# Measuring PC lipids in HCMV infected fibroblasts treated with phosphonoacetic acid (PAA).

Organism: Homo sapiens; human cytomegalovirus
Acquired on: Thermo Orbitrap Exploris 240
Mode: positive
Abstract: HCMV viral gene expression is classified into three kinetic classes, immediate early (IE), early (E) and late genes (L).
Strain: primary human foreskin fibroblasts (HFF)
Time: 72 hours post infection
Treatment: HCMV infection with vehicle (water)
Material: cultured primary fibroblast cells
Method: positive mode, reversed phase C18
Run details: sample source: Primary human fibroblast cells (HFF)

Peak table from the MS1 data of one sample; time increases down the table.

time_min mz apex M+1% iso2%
12.53 488.8727 9.4e4 - -
12.53 550.4101 7.8e4 - -
12.55 682.6497 9.2e5 51 15
12.55 687.6051 4.8e5 60 14
12.55 703.5781 1.1e5 - -
12.55 821.1906 8.9e4 - -
12.56 857.7567 7.3e5 44 -
12.56 766.7417 5.1e5 43 -
12.56 999.9140 3.3e5 - -
12.56 873.7302 2.3e5 67 -
12.56 566.8880 1.9e5 - -
12.56 949.7616 1.5e5 - -
12.56 726.5019 1.2e5 - -
12.56 1248.0342 1.0e5 - -
12.56 838.8380 8.8e4 - -
12.56 695.7221 8.2e4 - -
12.58 934.7913 1.8e5 - -
12.58 593.5976 1.1e5 - -
12.58 530.4203 1.0e5 - -
12.58 707.4907 7.8e4 - -
12.59 776.7279 7.3e5 63 -
12.59 1012.9259 7.1e5 80 -
12.59 725.6204 7.0e5 62 -
12.59 916.8323 6.5e5 58 -
12.59 790.7436 5.9e5 55 21
12.59 741.5946 2.4e5 - -
12.61 971.8828 4.9e5 - -
12.61 748.6793 1.3e5 - -
12.61 698.2546 1.1e5 - -
12.61 531.4619 8.5e4 - -
12.63 976.8877 2.5e5 74 -
12.63 506.4200 1.9e5 - -
12.63 860.8057 1.3e5 - -
12.63 559.4934 1.2e5 - -
12.64 899.7460 6.9e5 58 24
12.64 1274.0487 2.6e5 91 -
12.67 1038.9417 3.3e5 - -
12.67 996.8946 3.2e5 76 -
12.67 979.8504 1.5e5 - -
12.67 882.8294 9.3e4 - -
12.69 1039.9453 3.5e5 - -
12.69 802.7434 3.0e5 61 -
12.69 1024.9263 3.0e5 62 -
12.69 708.6656 2.3e5 - -
12.69 488.8721 9.1e4 - -
12.71 788.7275 5.1e5 61 -
12.71 998.9101 4.7e5 - -
12.71 830.7749 3.9e5 54 -
12.71 933.7877 2.7e5 - -
12.71 566.5697 2.1e5 - -
12.71 1300.0649 1.7e5 95 -
12.71 1002.9035 1.5e5 - -
12.71 526.4311 1.4e5 - -
12.71 546.4517 1.2e5 - -
12.71 277.1797 1.1e5 - -
12.71 778.5891 1.0e5 - -
12.72 726.7123 7.1e5 66 -
12.72 740.7238 6.9e5 60 -
12.72 1307.2421 6.6e5 - -
12.72 925.7614 5.9e5 74 24
12.72 1306.2393 4.9e5 - -
12.72 1065.8819 4.0e5 77 -
12.72 751.6366 3.4e5 69 -
12.72 691.5789 3.1e5 61 -
12.72 1010.9106 2.9e5 - -
12.72 386.3783 2.7e5 - -
12.72 959.8043 1.7e5 - -
12.72 202.1802 1.5e5 - -
12.72 372.3189 1.4e5 - -
12.74 666.6868 5.5e5 - -
12.74 810.7903 3.7e5 65 -
12.74 816.7586 2.8e5 47 -
12.74 880.8662 2.2e5 - -
12.74 894.8846 2.2e5 - -
12.74 933.8558 1.9e5 - -
12.74 518.3837 1.6e5 - -
12.74 243.2107 1.3e5 - -
12.74 312.3261 1.1e5 - -
12.75 1354.2357 4.8e5 115 63
12.75 866.8171 4.0e5 64 -
12.75 694.7184 2.5e5 - -
12.75 576.4173 2.4e5 - -
12.75 852.8363 1.7e5 - -
12.75 624.2359 1.1e5 - -
12.77 986.9105 6.8e5 64 -
12.77 1047.9833 2.6e5 - -
12.77 578.4412 1.5e5 - -
12.77 438.3785 1.0e5 - -
12.79 1000.9262 8.0e5 62 -
12.79 1380.2514 7.2e5 129 49
12.79 717.5944 7.1e5 46 -
12.79 935.8032 5.1e5 58 -
12.79 942.8487 3.4e5 60 -
12.79 980.8631 2.9e5 - -
12.79 490.3890 1.9e5 - -
12.79 279.0932 1.8e5 - -
12.79 216.1958 1.4e5 - -
12.79 590.4777 1.1e5 - -
12.79 562.4016 1.1e5 - -
12.79 221.1172 8.0e4 - -
